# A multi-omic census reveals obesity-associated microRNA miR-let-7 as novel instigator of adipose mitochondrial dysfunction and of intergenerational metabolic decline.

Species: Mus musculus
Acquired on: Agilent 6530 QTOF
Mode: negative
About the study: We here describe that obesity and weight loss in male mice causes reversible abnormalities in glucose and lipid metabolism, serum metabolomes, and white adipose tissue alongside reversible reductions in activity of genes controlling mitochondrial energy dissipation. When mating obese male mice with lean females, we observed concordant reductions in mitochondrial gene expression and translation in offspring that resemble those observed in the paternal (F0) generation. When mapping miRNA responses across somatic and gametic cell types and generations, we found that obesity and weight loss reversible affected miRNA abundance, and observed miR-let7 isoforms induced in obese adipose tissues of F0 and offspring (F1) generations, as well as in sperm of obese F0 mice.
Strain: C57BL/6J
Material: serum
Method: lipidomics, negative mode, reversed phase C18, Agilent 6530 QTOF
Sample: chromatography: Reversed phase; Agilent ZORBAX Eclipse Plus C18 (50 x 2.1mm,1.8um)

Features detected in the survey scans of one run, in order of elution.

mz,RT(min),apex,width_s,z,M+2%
155.029,5.29,1.5e3,4,-,-
579.400,5.29,1.3e3,15,-,-
769.557,5.30,1.9e3,19,-,-
101.002,5.30,1.6e3,11,-,-
1626.160,5.30,1.5e3,14,-,-
828.572,5.30,1.5e3,21,1,-
902.593,5.30,1.4e3,17,-,-
155.003,5.31,2.4e3,11,-,-
221.009,5.31,1.4e3,10,-,-
873.596,5.31,1.3e3,11,-,-
655.529,5.32,2.9e3,7,1,-
744.592,5.32,1.1e3,4,1,-
875.577,5.32,2.3e3,8,1,-
212.100,5.32,1.5e3,10,-,-
269.247,5.33,1.6e3,13,-,-
717.514,5.33,1.4e3,3,-,-
897.579,5.33,1.3e3,13,-,-
217.122,5.34,2.1e3,5,-,-
718.533,5.34,1.2e3,11,-,-
297.086,5.34,1.2e3,8,-,-
852.580,5.34,1.1e3,11,-,-
577.446,5.35,2.0e3,11,1,-
563.431,5.35,1.1e3,6,-,-
553.501,5.36,1.9e3,12,-,-
1650.163,5.36,1.6e3,9,1,-
202.033,5.36,1.1e3,11,-,-
720.498,5.37,2.5e3,9,1,-
927.554,5.37,1.6e3,3,-,-
309.176,5.37,1.5e3,4,-,-
1030.596,5.37,2.0e3,9,1,37
902.601,5.37,1.4e3,2,-,-
288.014,5.37,1.3e3,6,-,-
644.544,5.37,1.3e3,6,1,-
896.573,5.38,2.3e3,18,-,-
920.568,5.38,1.4e3,10,1,-
1008.517,5.38,1.2e3,4,-,-
902.518,5.40,1.8e3,2,1,-
288.027,5.40,1.4e3,6,-,-
668.510,5.40,1.3e3,8,-,-
1627.167,5.40,1.2e3,19,-,-
1024.580,5.40,1.1e3,8,-,-
984.517,5.40,1.1e3,6,-,-
708.498,5.41,1.5e3,13,1,-
1164.581,5.41,1.1e3,10,-,-
1000.580,5.42,1.8e3,14,1,-
1082.585,5.42,1.4e3,10,1,-
224.025,5.42,2.5e3,16,-,-
253.035,5.42,1.6e3,7,-,-
1088.598,5.42,1.5e3,8,1,32
195.086,5.42,1.1e3,9,-,-
253.032,5.43,1.7e3,11,-,-
101.005,5.43,1.7e3,6,-,-
225.005,5.43,1.5e3,6,-,-
277.187,5.44,1.9e3,13,-,-
269.246,5.44,1.9e3,28,-,-
566.452,5.44,1.7e3,16,-,-
735.515,5.44,1.6e3,7,-,-
469.028,5.44,1.4e3,8,-,-
1008.593,5.44,1.1e3,12,-,-
341.116,5.44,1.1e3,9,-,-
216.935,5.44,1.1e3,7,-,-
912.593,5.45,2.1e3,7,-,-
291.008,5.45,1.9e3,10,-,-
306.025,5.45,1.9e3,6,-,-
113.073,5.45,1.6e3,12,-,-
276.991,5.45,1.2e3,5,-,-
335.033,5.45,1.1e3,5,-,-
269.091,5.46,1.9e3,20,-,-
734.512,5.47,3.1e3,7,-,-
815.625,5.47,1.6e3,6,-,-
1602.165,5.47,1.5e3,9,1,57
309.181,5.47,1.6e3,15,-,-
983.017,5.47,1.3e3,12,-,-
823.537,5.48,2.9e3,8,-,-
770.518,5.48,2.1e3,7,-,-
300.011,5.48,1.9e3,101,-,-
800.579,5.49,2.0e3,5,1,-
203.030,5.50,1.8e3,69,-,-
1661.174,5.51,1.7e3,8,1,-
202.035,5.51,1.2e3,3,-,-
740.811,5.51,1.2e3,3,-,-
746.530,5.52,3.1e3,7,1,-
690.508,5.52,1.2e3,6,-,-
128.034,5.52,1.2e3,22,-,-
186.040,5.53,1.6e3,16,-,-
155.003,5.54,2.6e3,16,-,-
805.578,5.54,2.3e3,8,-,-
802.592,5.54,2.3e3,9,1,-
1660.167,5.54,1.8e3,8,-,-
916.593,5.56,1.3e3,17,-,-
283.032,5.57,2.4e3,32,-,-
903.601,5.57,1.7e3,14,-,-
983.012,5.57,1.5e3,20,-,-
156.028,5.57,1.3e3,11,-,-
876.556,5.58,1.3e3,9,-,-
841.606,5.59,2.7e3,6,-,-
269.093,5.59,2.0e3,3,-,-
210.038,5.59,1.1e3,8,-,-
786.608,5.61,2.8e3,8,1,-
575.432,5.61,1.4e3,6,-,-
